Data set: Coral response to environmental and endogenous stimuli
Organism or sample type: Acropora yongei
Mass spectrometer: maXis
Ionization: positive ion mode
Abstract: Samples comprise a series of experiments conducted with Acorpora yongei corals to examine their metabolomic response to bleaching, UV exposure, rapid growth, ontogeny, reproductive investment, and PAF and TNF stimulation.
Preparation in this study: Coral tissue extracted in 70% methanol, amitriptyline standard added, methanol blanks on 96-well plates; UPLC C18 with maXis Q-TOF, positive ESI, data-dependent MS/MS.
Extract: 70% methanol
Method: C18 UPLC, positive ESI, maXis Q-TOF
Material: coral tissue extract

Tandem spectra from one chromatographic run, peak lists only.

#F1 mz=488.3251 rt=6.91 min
[120.9641,134]; [136.9290,52]; [145.9979,88];
[150.1255,65]; [172.9522,30]; [176.9920,657];
[177.0323,32]; [192.9548,40]; [195.0040,102];
[220.0363,40]; [294.3119,59]; [313.3233,31];
[347.2910,45]; [365.3007,128]; [366.3045,38];
[427.2560,100]; [428.2603,35]; [445.2684,999];
[446.2693,219]; [447.2716,79]; [461.2288,31];
[463.2119,37]

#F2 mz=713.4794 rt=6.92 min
[143.0821,47]; [167.9789,49]; [294.3196,48];
[325.1356,62]; [339.1856,47]; [341.1942,52];
[362.6706,48]; [363.2142,999]; [364.2161,316];
[365.2258,55]; [371.1754,74]; [373.2348,336];
[374.1876,49]; [374.2292,133]; [379.1431,55];
[390.2223,51]; [466.3371,128]; [510.2901,49];
[510.3927,48]; [526.3327,55]; [533.3784,48];
[648.6017,56]

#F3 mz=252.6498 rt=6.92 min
[107.0510,147]; [118.8756,221]; [118.9195,776];
[124.0141,138]; [136.9307,999]; [140.0512,164];
[149.0542,159]; [154.9401,478]; [161.9593,136];
[162.9461,221]; [171.0806,150]; [171.1015,143];
[172.7978,140]; [172.9540,136]; [174.9458,257];
[175.9567,133]; [180.1365,143]; [181.1021,147];
[185.0497,143]; [193.9630,155]; [228.9879,157];
[232.9653,155]

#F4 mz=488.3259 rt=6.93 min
[120.9664,84]; [136.9294,54]; [145.9967,96];
[176.9922,592]; [177.9946,34]; [192.9569,34];
[195.0048,141]; [221.1392,34]; [228.9784,34];
[295.3165,62]; [312.3169,46]; [346.9625,46];
[365.3010,131]; [366.3050,32]; [427.2571,122];
[428.2604,70]; [445.2685,999]; [446.2745,290];
[447.2726,44]; [480.2400,34]

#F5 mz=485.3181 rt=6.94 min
[145.9968,67]; [176.9930,51]; [220.0325,39];
[228.9792,38]; [294.3142,65]; [295.3213,35];
[308.9370,32]; [312.3264,44]; [313.3262,32];
[427.2592,128]; [445.2691,999]; [446.2709,62];
[448.3213,40]; [461.2390,37]

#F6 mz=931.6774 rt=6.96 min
[104.1082,65]; [155.0095,60]; [198.0570,100];
[423.2776,84]; [448.3245,75]; [460.0260,49];
[466.3275,999]; [466.4769,85]; [467.3296,555];
[467.5313,50]; [468.3271,113]; [488.3438,63];
[530.3808,88]; [532.3718,63]; [539.0048,58];
[544.0157,83]; [602.2133,69]; [653.2421,52];
[669.5330,93]; [751.8130,53]; [785.7308,62];
[796.9276,63]

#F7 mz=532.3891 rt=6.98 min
[104.1043,253]; [104.1205,190]; [124.0755,425];
[135.0006,132]; [137.1014,98]; [146.9800,116];
[205.0410,149]; [223.8608,116]; [231.1066,149];
[249.1446,125]; [262.0359,98]; [274.1176,112];
[327.1947,137]; [339.1602,121]; [362.2117,100];
[389.2143,149]; [434.8084,142]; [454.2813,135];
[471.2749,325]; [473.2975,999]; [474.3004,225];
[484.2796,114]

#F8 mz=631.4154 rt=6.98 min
[121.0991,152]; [158.9682,150]; [163.1492,129];
[165.0869,126]; [184.0725,191]; [233.1108,142];
[235.0840,147]; [257.1173,142]; [327.1917,999];
[328.1928,537]; [357.1578,134]; [359.2219,132];
[375.2427,142]; [401.2298,132]; [405.2943,132];
[422.2679,132]; [434.8292,165]; [510.3156,139];
[528.2103,142]; [555.2458,142]; [569.3248,126];
[631.4145,212]

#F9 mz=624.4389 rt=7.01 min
[153.0192,144]; [157.0983,119]; [184.0717,999];
[185.9933,115]; [193.0868,121]; [200.9556,127];
[224.1060,106]; [238.0876,148]; [273.1276,110];
[291.1534,127]; [319.2335,117]; [339.0916,115];
[363.2172,112]; [377.2512,115]; [395.2182,112];
[430.6532,144]; [434.2538,125]; [448.2498,104];
[497.1584,121]; [521.1097,106]; [534.1840,123];
[622.0255,110]

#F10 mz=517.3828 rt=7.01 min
[124.9714,999]; [184.0659,628]; [200.1552,756];
[207.1788,699]; [221.9895,571]; [252.1544,557];
[265.0931,813]; [274.0460,870]; [282.9031,785];
[297.1162,671]; [298.1085,771]; [309.0692,885];
[318.1300,557]; [327.8800,614]; [342.3096,585];
[357.1852,528]; [390.2449,899]; [391.2402,828];
[418.8734,928]; [447.7401,657]; [465.2668,600];
[473.6970,742]

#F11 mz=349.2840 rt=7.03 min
[95.0833,42]; [107.0854,75]; [109.0640,87];
[109.0950,38]; [123.0811,162]; [129.0712,44];
[133.0970,66]; [135.0788,55]; [135.1164,64];
[139.1411,41]; [145.0960,44]; [163.1188,41];
[179.1423,999]; [180.1449,58]; [181.1519,42];
[187.1102,42]; [193.1602,62]; [201.1697,42];
[216.1158,41]; [265.1542,49]; [287.0887,41];
[293.2095,57]

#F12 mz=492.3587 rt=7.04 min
[123.0871,131]; [127.1071,141]; [135.0794,104];
[155.0096,168]; [171.0260,124]; [177.9873,119];
[224.9104,93]; [277.1809,91]; [285.1564,100];
[294.3163,90]; [320.3286,999]; [321.3333,153];
[335.8955,117]; [338.3460,217]; [339.3557,177];
[341.1721,91]; [387.1523,97]; [393.2377,144];
[405.2346,115]; [430.3385,97]; [433.2894,100];
[474.3330,97]

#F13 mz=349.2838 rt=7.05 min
[95.0842,58]; [107.0528,31]; [109.0638,86];
[121.1004,34]; [123.0795,289]; [124.0781,38];
[135.1145,34]; [137.0967,51]; [149.1317,42];
[162.1009,36]; [179.1424,999]; [180.1452,155];
[193.1584,84]; [283.1588,42]; [289.2554,40];
[293.2117,149]; [294.2103,54]

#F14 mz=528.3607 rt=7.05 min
[106.0649,920]; [124.0740,999]; [124.9992,471];
[125.0816,119]; [137.0897,157]; [139.0196,153];
[155.1060,121]; [177.0457,132]; [181.0266,532];
[186.0298,330]; [187.0364,135]; [204.0408,682];
[205.0450,191]; [247.2038,141]; [260.0666,370];
[261.0670,110]; [335.0748,115]; [341.3027,234];
[385.0634,119]; [405.8151,121]; [492.3537,119];
[525.3597,123]

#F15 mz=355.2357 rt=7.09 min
[91.0517,443]; [93.0759,556]; [105.0672,652];
[117.0681,887]; [119.0832,823]; [129.0714,695];
[131.0868,518]; [133.0995,865]; [134.0947,903];
[143.0857,759]; [145.1055,449]; [147.0783,673];
[147.1201,711]; [148.1156,518]; [157.0986,545];
[159.1152,999]; [169.1015,433]; [171.1176,577];
[181.0982,534]; [186.1351,523]; [209.1297,534];
[215.1646,539]

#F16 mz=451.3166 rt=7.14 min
[123.0896,203]; [147.0428,301]; [148.0455,252];
[195.0275,194]; [203.1090,209]; [204.1251,209];
[220.9352,188]; [221.0240,188]; [222.9959,218];
[237.1429,363]; [251.1663,443]; [259.1614,188];
[279.1632,194]; [332.1947,440]; [352.1369,206];
[400.2524,424]; [401.2651,430]; [415.2838,799];
[416.2762,326]; [433.2917,999]; [434.2944,292];
[435.3171,194]

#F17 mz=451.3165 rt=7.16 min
[147.0400,332]; [205.1184,238]; [251.1591,233];
[253.1761,191]; [259.1689,149]; [260.1585,136];
[279.1530,141]; [323.2297,144]; [332.1948,538];
[333.2006,533]; [334.2031,154]; [357.1989,208];
[383.2500,221]; [385.1791,139]; [391.2321,149];
[395.1587,139]; [400.2649,159]; [401.2483,243];
[415.2830,255]; [416.2867,230]; [433.2909,999];
[434.2964,439]

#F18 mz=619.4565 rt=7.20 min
[193.0833,999]; [203.9935,651]; [211.1500,711];
[234.1601,908]; [261.1216,756]; [265.1862,741];
[279.1920,726]; [306.1326,863]; [361.2501,711];
[389.2169,938]; [392.8662,772]; [394.8489,651];
[404.8333,908]; [413.3589,666]; [417.8624,817];
[435.8836,636]; [465.1534,756]; [480.8517,923];
[539.8732,666]; [543.1428,711]; [585.3704,681];
[616.3896,863]

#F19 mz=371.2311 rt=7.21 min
[105.0649,73]; [122.0692,85]; [123.0828,83];
[133.1021,109]; [137.0201,79]; [141.0729,81];
[143.0845,115]; [164.0806,227]; [171.1114,72];
[177.0699,83]; [185.1012,71]; [191.1775,114];
[207.0754,92]; [217.1176,71]; [238.1702,76];
[245.1151,999]; [247.1261,103]; [254.8728,77];
[263.1984,75]; [266.8974,73]; [285.1095,72];
[313.2146,73]

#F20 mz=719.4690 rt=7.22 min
[107.9672,42]; [121.0253,46]; [184.0728,92];
[193.0877,63]; [213.1221,143]; [215.1046,41];
[219.0995,65]; [233.1143,111]; [244.1066,65];
[245.1144,999]; [246.1190,148]; [259.0552,40];
[327.2060,46]; [353.1976,94]; [369.1980,98];
[371.1853,178]; [371.2193,790]; [372.1870,120];
[372.2220,113]; [373.2309,63]; [374.1569,48];
[390.2443,46]

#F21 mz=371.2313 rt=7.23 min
[93.0699,136]; [96.0171,103]; [101.9467,101];
[106.0668,107]; [151.0458,114]; [157.1053,120];
[161.1245,97]; [170.7995,99]; [170.9400,95];
[184.0843,101]; [186.9250,105]; [202.1220,97];
[205.0810,107]; [213.0342,107]; [213.1156,109];
[231.9668,130]; [245.1138,999]; [246.1142,198];
[249.8961,105]; [291.2682,126]; [324.3285,101];
[331.2501,101]

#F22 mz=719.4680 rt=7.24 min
[121.0290,161]; [173.0541,159]; [184.0692,367];
[200.9439,156]; [222.1016,156]; [243.0971,174];
[244.1039,188]; [245.1185,999]; [246.1200,235];
[301.0909,201]; [323.1504,143]; [327.1625,188];
[329.2103,251]; [341.6941,193]; [369.2337,322];
[371.1845,851]; [371.2115,375]; [372.2016,143];
[372.2162,291]; [403.2337,156]; [415.2330,233];
[559.7996,177]

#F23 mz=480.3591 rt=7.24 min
[134.8203,147]; [136.1059,155]; [155.0110,239];
[158.9693,169]; [179.1041,147]; [184.0764,219];
[237.0993,133]; [271.0816,142]; [305.3221,166];
[308.3306,999]; [309.3259,308]; [326.3393,244];
[351.8670,166]; [387.2068,153]; [388.3159,169];
[393.2178,147]; [407.3243,214]; [426.8609,144];
[451.1354,133]; [458.2989,158]; [462.3511,150];
[477.3499,183]

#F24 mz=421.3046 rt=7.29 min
[105.0691,148]; [121.0599,145]; [139.0480,169];
[147.0831,137]; [151.0412,150]; [152.0678,171];
[165.0130,142]; [175.0946,171]; [183.0384,134];
[184.0333,163]; [193.0811,166]; [195.1218,142];
[215.1778,145]; [219.1135,158]; [256.2664,142];
[353.2226,237]; [361.2720,150]; [363.2849,353];
[403.2812,999]; [404.2867,290]; [419.2682,211];
[419.3214,163]

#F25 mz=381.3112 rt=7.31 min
[95.0825,201]; [107.0871,226]; [109.0640,205];
[121.1001,226]; [123.0799,393]; [124.0828,265];
[133.0986,422]; [135.1172,201]; [137.0942,347];
[149.1329,332]; [159.1158,270]; [177.1336,203];
[179.1413,999]; [209.1533,286]; [293.2116,491];
[293.2850,249]; [303.2678,299]; [304.2743,253];
[313.2479,263]; [321.2758,389]; [331.2658,708];
[349.2726,575]

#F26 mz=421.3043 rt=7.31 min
[137.0154,84]; [143.1084,107]; [159.1075,86];
[165.0718,103]; [165.0883,86]; [174.1373,103];
[194.1139,100]; [195.1217,98]; [208.0933,89];
[218.0894,90]; [219.0338,95]; [292.8943,97];
[295.1500,87]; [320.9044,93]; [331.3048,107];
[332.1939,165]; [333.2006,155]; [353.2053,138];
[385.2677,165]; [403.2845,999]; [404.2807,401];
[405.2964,86]

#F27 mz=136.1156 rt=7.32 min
[93.0547,133]; [94.0595,150]; [96.0757,48];
[106.0619,181]; [108.0810,150]; [115.0531,150];
[118.0619,209]; [119.0623,48]; [120.0808,773];
[121.0874,999]; [122.0902,246]; [124.9667,201];
[134.0959,241]

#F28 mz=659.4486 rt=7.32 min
[329.2064,158]; [330.2105,39]; [353.2086,999];
[354.2124,211]; [355.2111,67]

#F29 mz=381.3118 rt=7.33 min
[95.0829,190]; [107.0847,214]; [109.1021,219];
[111.0786,224]; [119.0859,215]; [123.0787,460];
[133.1018,182]; [134.1053,189]; [135.1167,176];
[149.1328,224]; [153.1263,264]; [159.1141,191];
[179.1426,999]; [275.1985,150]; [293.2095,468];
[293.2848,225]; [303.2652,267]; [321.2802,322];
[331.2649,347]; [332.2663,160]; [349.2741,451];
[363.2899,254]

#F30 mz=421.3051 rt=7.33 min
[113.0638,91]; [114.0308,82]; [121.0994,78];
[135.0773,70]; [149.0163,80]; [153.1300,80];
[170.0958,73]; [178.1577,69]; [204.1051,69];
[213.1306,111]; [228.1459,75]; [241.9293,78];
[293.0992,84]; [332.2006,71]; [333.1907,78];
[353.1969,74]; [367.1955,73]; [385.2738,110];
[386.2842,73]; [403.2818,999]; [403.3695,89];
[404.2848,401]

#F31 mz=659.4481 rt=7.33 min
[166.0554,36]; [197.0728,31]; [329.2072,176];
[330.2117,74]; [331.2172,39]; [337.1265,36];
[351.1478,31]; [353.2090,999]; [354.2115,231];
[355.2100,64]; [364.1129,34]

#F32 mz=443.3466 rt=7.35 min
[131.0463,782]; [166.0607,550]; [169.0128,608];
[177.0043,898]; [184.0716,999]; [190.0104,594];
[193.0539,652]; [195.0305,594]; [247.2019,797];
[255.1564,753]; [277.1422,608]; [302.8940,753];
[320.8589,753]; [325.1439,680]; [368.1920,898];
[377.2750,565]; [385.2528,637]; [405.3081,594];
[425.2072,840]; [427.2780,579]; [427.3192,926];
[441.2819,898]

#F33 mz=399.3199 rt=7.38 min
[111.0454,540]; [123.1270,678]; [127.1130,712];
[137.0644,701]; [163.1088,781]; [179.1097,529];
[179.1443,597]; [181.0888,999]; [186.1234,609];
[187.0586,701]; [192.1116,494]; [201.0513,839];
[216.1540,494]; [237.9062,666]; [253.1062,540];
[256.9582,620]; [282.8994,529]; [288.1285,609];
[292.8876,586]; [300.8737,494]; [384.8690,988];
[397.2302,482]

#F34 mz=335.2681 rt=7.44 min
[96.0892,142]; [107.0920,166]; [109.0659,152];
[111.0766,155]; [122.1042,147]; [123.0771,294];
[124.0809,323]; [135.0792,452]; [147.1214,152];
[151.1094,200]; [158.0346,145]; [178.0960,158];
[179.1426,999]; [180.1453,410]; [181.1581,160];
[217.1965,155]; [222.1832,147]; [252.8557,145];
[258.8754,200]; [259.1381,176]; [302.9238,187];
[327.1911,150]

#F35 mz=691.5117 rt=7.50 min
[150.1274,75]; [163.8668,88]; [184.0764,135];
[185.0726,116]; [237.1512,70]; [249.1602,84];
[277.1872,72]; [341.1385,75]; [347.2565,67];
[353.2094,182]; [354.2201,126]; [357.1802,64];
[357.2384,999]; [358.2411,428]; [365.3051,71];
[368.1559,66]; [443.2440,66]; [450.9490,75];
[505.4102,76]; [506.4192,68]; [629.4116,101];
[688.4829,66]

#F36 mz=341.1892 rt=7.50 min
[97.9702,412]; [104.9981,534]; [107.0838,328];
[109.0305,386]; [119.0974,370]; [123.0406,433];
[129.0725,402]; [129.9955,460]; [131.0844,999];
[133.0333,333]; [137.0303,349]; [147.0796,481];
[153.0211,322]; [157.1020,359]; [165.0192,444];
[166.0343,354]; [205.0548,402]; [210.9390,354];
[211.0655,402]; [217.0732,386]; [224.0673,481];
[229.0779,338]

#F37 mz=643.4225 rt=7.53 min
[104.1041,156]; [211.1444,135]; [217.9392,153];
[239.1814,132]; [256.2596,164]; [272.1048,122];
[288.9224,201]; [306.6658,196]; [307.1853,122];
[307.2272,119]; [311.2554,137]; [329.1993,137];
[341.1772,999]; [342.1857,225]; [357.2481,135];
[359.2445,140]; [373.2446,130]; [391.2941,122];
[401.1302,156]; [435.5184,164]; [474.8311,124];
[486.1998,148]

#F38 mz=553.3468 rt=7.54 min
[105.0688,548]; [107.0826,532]; [119.0850,534];
[121.0649,476]; [121.1015,604]; [155.0843,451];
[157.1009,584]; [159.0769,529]; [181.1018,504];
[183.1165,607]; [196.1214,710]; [197.0940,473];
[211.1468,999]; [212.1530,532]; [223.1425,710];
[227.1054,554]; [229.0866,520]; [233.1284,487];
[235.1481,657]; [237.1614,537]; [275.1756,492];
[319.2083,468]

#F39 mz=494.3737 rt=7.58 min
[98.9825,113]; [123.1144,126]; [142.0270,99];
[155.0089,279]; [156.9308,87]; [158.9618,91];
[220.9375,115]; [221.1180,93]; [245.1120,104];
[249.0694,95]; [250.1857,108]; [260.1516,130];
[266.0753,87]; [322.3471,999]; [323.3474,320];
[324.3494,95]; [339.1678,99]; [340.3563,257];
[341.3614,97]; [420.3203,164]; [421.3094,99];
[477.2979,110]

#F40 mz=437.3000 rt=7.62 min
[119.0817,144]; [123.0804,151]; [124.1226,114];
[147.0408,177]; [195.0297,129]; [205.1208,156];
[217.1232,230]; [221.1129,252]; [266.2764,121];
[338.1678,124]; [349.1963,214]; [350.2039,166];
[385.2746,144]; [395.1696,119]; [395.9573,116];
[400.4290,114]; [403.2792,999]; [403.3384,164];
[404.2851,363]; [419.2960,136]; [435.2734,139];
[435.3523,114]

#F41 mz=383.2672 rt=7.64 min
[104.1141,491]; [109.0657,535]; [115.0698,552];
[117.0690,798]; [119.0856,579]; [121.0858,526];
[123.1001,464]; [131.0843,999]; [133.0994,570];
[134.0932,771]; [136.1220,526]; [144.0475,535];
[146.0909,473]; [162.1337,631]; [171.1141,456];
[179.1421,491]; [209.1506,526]; [216.9323,473];
[223.9409,614]; [268.8739,543]; [313.1855,473];
[325.1635,526]

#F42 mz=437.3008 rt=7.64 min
[137.0803,85]; [145.0285,111]; [147.0354,82];
[149.0271,99]; [161.0307,91]; [199.0325,83];
[205.1177,92]; [208.1415,81]; [221.1136,240];
[266.1656,95]; [287.0004,81]; [311.2163,82];
[332.1936,127]; [349.1964,394]; [350.2057,171];
[351.2073,88]; [375.2634,101]; [403.2799,999];
[403.3449,86]; [404.2821,291]; [405.2886,122];
[419.2784,216]

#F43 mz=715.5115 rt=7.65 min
[355.2227,999]; [356.0938,32]; [356.2281,315];
[357.2285,36]; [379.2234,148]; [379.3368,45];
[380.2268,256]; [381.2293,39]; [383.2531,260];
[384.2579,50]; [387.2571,32]

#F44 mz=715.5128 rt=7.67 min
[154.0913,56]; [179.0692,58]; [184.0742,61];
[189.1626,54]; [226.9501,53]; [255.1136,56];
[321.2280,60]; [327.0180,59]; [353.2603,63];
[355.2223,999]; [355.8460,55]; [356.2269,297];
[357.2268,86]; [378.3378,96]; [379.2274,295];
[379.3305,110]; [380.2315,172]; [381.1895,55];
[381.2307,125]; [383.2517,205]; [384.2605,162];
[476.8493,54]

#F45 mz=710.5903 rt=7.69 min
[107.9672,70]; [151.0679,61]; [227.1094,78];
[236.9155,63]; [266.9070,78]; [267.1574,58];
[287.2573,65]; [293.3063,79]; [355.2246,999];
[355.3513,67]; [356.2239,253]; [357.2353,100];
[359.2674,75]; [377.2625,67]; [378.3336,685];
[379.2249,328]; [379.3393,244]; [380.2229,137];
[381.2336,78]; [383.2555,69]; [410.2860,60];
[611.0807,67]

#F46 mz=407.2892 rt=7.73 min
[123.0383,166]; [133.0995,176]; [157.1026,147];
[158.9690,153]; [161.0535,170]; [161.1293,166];
[169.0507,166]; [177.9153,193]; [191.0697,202];
[191.1413,144]; [209.1046,183]; [244.8157,144];
[281.1700,604]; [282.2161,173]; [289.2165,183];
[295.1490,999]; [299.1906,235]; [305.2382,180];
[321.2351,170]; [323.0676,163]; [347.1599,173];
[371.1900,150]

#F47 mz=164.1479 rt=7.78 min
[107.0694,148]; [110.0659,184]; [118.0631,163];
[121.0892,181]; [132.0707,123]; [134.0936,424];
[135.1038,999]; [136.1097,181]; [146.0924,194];
[148.1128,132]; [149.1172,289]; [150.0885,148];
[150.1202,129]

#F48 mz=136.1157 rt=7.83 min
[91.0545,139]; [103.0529,129]; [106.0649,624];
[107.0715,120]; [108.0850,141]; [116.0584,120];
[117.9032,50]; [119.0860,93]; [120.0788,370];
[121.0870,999]; [122.0944,123]; [134.0943,245];
[136.1122,243]

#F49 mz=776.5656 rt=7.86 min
[147.0902,116]; [170.0929,141]; [184.0724,999];
[185.0714,113]; [186.0772,116]; [263.1166,134];
[270.9868,141]; [288.9160,151]; [303.9989,131];
[356.2299,118]; [367.2177,113]; [371.1522,126];
[388.9008,113]; [417.2532,136]; [418.2539,110];
[422.2807,110]; [429.2989,193]; [431.2568,157];
[434.3236,113]; [491.8425,157]; [589.2300,116];
[758.5023,126]

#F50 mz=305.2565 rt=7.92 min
[93.0699,392]; [95.0858,467]; [105.0694,464];
[107.0858,999]; [109.1006,280]; [117.0696,315];
[119.0843,800]; [121.0998,767]; [131.0877,387];
[133.1011,764]; [135.1150,755]; [143.0843,297];
[145.1020,327]; [147.0819,303]; [148.1227,247];
[149.1320,244]; [157.0992,333]; [162.1454,282];
[175.0235,259]; [185.1302,336]; [189.1267,384];
[245.2230,342]

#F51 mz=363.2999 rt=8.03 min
[93.0680,46]; [105.0687,36]; [107.0838,58];
[109.0636,69]; [119.0856,46]; [123.0794,126];
[133.0988,82]; [135.0806,32]; [135.1145,54];
[140.0181,32]; [145.0983,51]; [159.1214,33];
[175.1470,37]; [176.1625,39]; [179.1425,999];
[180.1436,121]; [185.1307,35]; [193.1624,92];
[275.2114,32]; [294.2238,34]; [307.2201,34];
[331.2634,55]

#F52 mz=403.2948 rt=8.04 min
[103.0106,151]; [109.0993,129]; [165.0870,160];
[165.1663,112]; [171.1171,107]; [179.1451,315];
[195.1216,112]; [213.1389,118]; [242.9111,145];
[273.1476,294]; [274.1555,219]; [294.9003,114];
[313.1828,112]; [321.1752,116]; [337.2136,112];
[360.2892,164]; [361.1486,116]; [361.2809,136];
[363.3010,195]; [385.2690,999]; [385.3257,116];
[386.2719,219]

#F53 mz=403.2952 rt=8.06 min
[95.0833,47]; [123.0739,47]; [123.1202,40];
[125.0957,44]; [127.1125,42]; [131.0845,47];
[133.0699,41]; [137.0922,44]; [175.1234,47];
[179.1416,37]; [180.1418,50]; [193.1334,43];
[273.1459,90]; [274.1442,61]; [283.2373,47];
[283.2808,52]; [301.1531,44]; [360.2878,47];
[363.2886,287]; [364.2911,109]; [385.2693,999];
[386.2773,311]

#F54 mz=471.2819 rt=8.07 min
[111.1166,127]; [121.1035,122]; [135.1210,162];
[151.1511,138]; [213.1272,122]; [285.0724,116];
[321.2286,138]; [331.2248,146]; [340.1472,116];
[363.2904,290]; [364.2964,116]; [385.2690,999];
[386.2821,333]; [387.2759,130]; [389.2725,144];
[403.2750,206]; [404.2826,154]; [405.2946,130];
[425.3008,141]; [445.2496,149]; [451.2328,130];
[452.2352,114]

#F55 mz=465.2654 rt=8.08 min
[99.0815,136]; [189.0015,136]; [207.1039,161];
[251.1278,185]; [257.0792,161]; [266.8972,122];
[278.0828,147]; [295.2284,131]; [333.1638,180];
[337.2098,163]; [354.8750,169]; [363.1443,133];
[367.1641,147]; [371.2197,131]; [385.2631,139];
[389.2359,180]; [403.2058,155]; [403.3497,133];
[404.3176,131]; [405.3322,142]; [447.2426,999];
[448.2408,319]

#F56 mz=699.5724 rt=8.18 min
[137.0571,109]; [221.1119,103]; [225.1191,138];
[226.9517,95]; [283.0495,113]; [321.1213,101];
[323.1537,111]; [383.2537,999]; [383.3237,103];
[384.2549,546]; [385.2633,132]; [396.3216,111];
[409.8826,113]; [414.2578,101]; [481.1968,113];
[516.8508,113]; [528.8370,97]; [541.8358,97];
[569.8215,107]; [587.1392,101]; [660.2936,107];
[660.3090,124]

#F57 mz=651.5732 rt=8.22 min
[208.0071,152]; [217.0764,161]; [221.1122,155];
[226.9565,161]; [245.1557,133]; [248.9690,169];
[258.1813,144]; [263.9306,135]; [283.1637,133];
[293.1599,152]; [333.2200,141]; [335.2757,133];
[337.2688,999]; [337.3122,150]; [338.2766,378];
[339.2837,206]; [382.8372,141]; [431.3134,133];
[474.3156,141]; [606.7543,166]; [623.1787,141];
[649.8947,135]

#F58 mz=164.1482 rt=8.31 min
[95.0854,50]; [106.0650,160]; [118.0763,185];
[120.0801,255]; [121.0818,113]; [134.0973,382];
[135.1045,999]; [136.1085,102]; [139.9712,89];
[140.0254,149]; [146.0807,89]; [148.1138,169];
[149.1194,108]; [150.1303,77]

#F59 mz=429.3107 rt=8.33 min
[113.0532,171]; [145.0196,199]; [157.0808,164];
[158.9623,259]; [167.1111,171]; [179.1329,183];
[180.1529,187]; [185.1340,183]; [209.0508,174];
[271.7315,180]; [295.1881,164]; [301.2099,190];
[335.2000,164]; [351.1553,183]; [389.3192,225];
[411.2876,999]; [412.2899,480]; [413.2922,177];
[427.2363,285]; [427.3158,266]; [427.3419,250];
[429.3062,521]

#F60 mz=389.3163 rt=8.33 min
[95.0835,54]; [105.0668,46]; [107.0851,116];
[109.0648,46]; [109.1016,67]; [121.1004,83];
[123.0805,344]; [133.0968,51]; [135.0811,178];
[135.1173,95]; [147.1176,96]; [149.0963,98];
[159.1166,58]; [176.1551,55]; [177.1265,87];
[179.1428,999]; [180.1451,156]; [191.1395,54];
[193.1579,75]; [205.1592,78]; [333.2402,45];
[334.2435,50]

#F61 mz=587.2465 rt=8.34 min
[107.9653,260]; [174.9369,245]; [183.1436,375];
[210.0995,285]; [249.1108,250]; [277.1848,280];
[280.2882,315]; [301.2126,270]; [387.2784,330];
[482.9506,295]; [483.2227,260]; [501.2939,260];
[511.2193,999]; [514.2361,270]; [517.1331,300];
[527.2143,369]; [528.2062,345]; [535.2839,285];
[543.2343,395]; [545.2015,245]; [545.2417,380];
[567.2514,280]

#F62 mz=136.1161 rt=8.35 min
[93.0666,97]; [94.0868,78]; [95.0739,86];
[103.0493,57]; [104.0518,72]; [106.0656,341];
[107.0689,81]; [108.0792,76]; [119.0669,73];
[120.0797,346]; [121.0872,999]; [122.0896,304];
[122.8359,91]; [123.0853,62]; [132.0803,72];
[134.0956,225]

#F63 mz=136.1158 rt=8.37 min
[76.0753,122]; [91.0516,114]; [92.0552,104];
[93.0547,104]; [105.0562,254]; [106.0640,288];
[106.0977,44]; [107.0742,92]; [118.0683,130];
[120.0804,620]; [120.9723,106]; [121.0874,999];
[122.0912,386]; [132.0811,106]; [134.0948,224]
